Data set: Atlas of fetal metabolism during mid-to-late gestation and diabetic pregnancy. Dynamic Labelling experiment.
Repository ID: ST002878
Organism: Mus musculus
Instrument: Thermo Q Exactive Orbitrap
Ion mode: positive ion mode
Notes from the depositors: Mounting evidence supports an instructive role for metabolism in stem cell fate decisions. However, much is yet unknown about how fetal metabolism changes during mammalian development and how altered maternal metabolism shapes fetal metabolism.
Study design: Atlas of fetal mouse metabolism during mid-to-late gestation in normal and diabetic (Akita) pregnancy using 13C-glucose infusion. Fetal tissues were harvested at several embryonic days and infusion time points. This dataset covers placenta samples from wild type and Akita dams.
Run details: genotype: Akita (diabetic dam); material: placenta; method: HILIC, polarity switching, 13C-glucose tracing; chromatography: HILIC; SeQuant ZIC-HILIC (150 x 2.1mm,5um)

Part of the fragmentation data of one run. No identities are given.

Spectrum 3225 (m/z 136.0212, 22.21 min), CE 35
Minor (0-15%) at m/z 82.0522.
Major (50-100%) at m/z 136.0214.

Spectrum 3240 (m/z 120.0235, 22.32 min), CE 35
Minor (0-15%) at m/z 102.0134, 78.9973.
Moderate (15-50%) at m/z 102.0916.
Major (50-100%) at m/z 120.0235, 97.0078.

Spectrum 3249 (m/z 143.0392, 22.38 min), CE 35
Minor (0-15%) at m/z 102.0130, 78.9974.
Moderate (15-50%) at m/z 97.0079.
Major (50-100%) at m/z 143.0393, 120.0236.

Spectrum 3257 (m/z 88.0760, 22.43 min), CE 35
Moderate (15-50%) at m/z 70.0657.
Major (50-100%) at m/z 88.0761.

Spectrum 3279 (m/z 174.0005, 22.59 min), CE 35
Moderate (15-50%) at m/z 167.4523, 97.1392, 87.7693, 83.4533, 83.2659, 76.2142, 70.5823, 59.5541, 54.8522, 53.5282.
Major (50-100%) at m/z 174.0013.

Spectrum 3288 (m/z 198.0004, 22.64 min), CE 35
Major (50-100%) at m/z 198.0009, 174.9846.

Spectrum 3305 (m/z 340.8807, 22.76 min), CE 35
Major (50-100%) at m/z 128.9535.

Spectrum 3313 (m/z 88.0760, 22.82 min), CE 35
Moderate (15-50%) at m/z 70.0657.
Major (50-100%) at m/z 88.0761.

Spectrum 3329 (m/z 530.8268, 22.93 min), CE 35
Minor (0-15%) at m/z 523.0596, 402.2280, 376.9647, 358.8928, 168.1215, 107.0304, 51.9624.
Moderate (15-50%) at m/z 446.8453, 340.8817.
Major (50-100%) at m/z 128.9533.

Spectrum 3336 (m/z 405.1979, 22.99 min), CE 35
Minor (0-15%) at m/z 261.1216, 253.0609, 145.1850, 128.9536.
Major (50-100%) at m/z 405.1989, 335.1575.

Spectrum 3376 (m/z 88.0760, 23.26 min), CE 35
Minor (0-15%) at m/z 56.8992.
Moderate (15-50%) at m/z 70.0657.
Major (50-100%) at m/z 88.0760.

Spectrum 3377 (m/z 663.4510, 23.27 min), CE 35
Minor (0-15%) at m/z 551.3247, 327.0765, 57.0706, 55.0292.
Moderate (15-50%) at m/z 383.1396.
Major (50-100%) at m/z 495.2648, 439.2025.
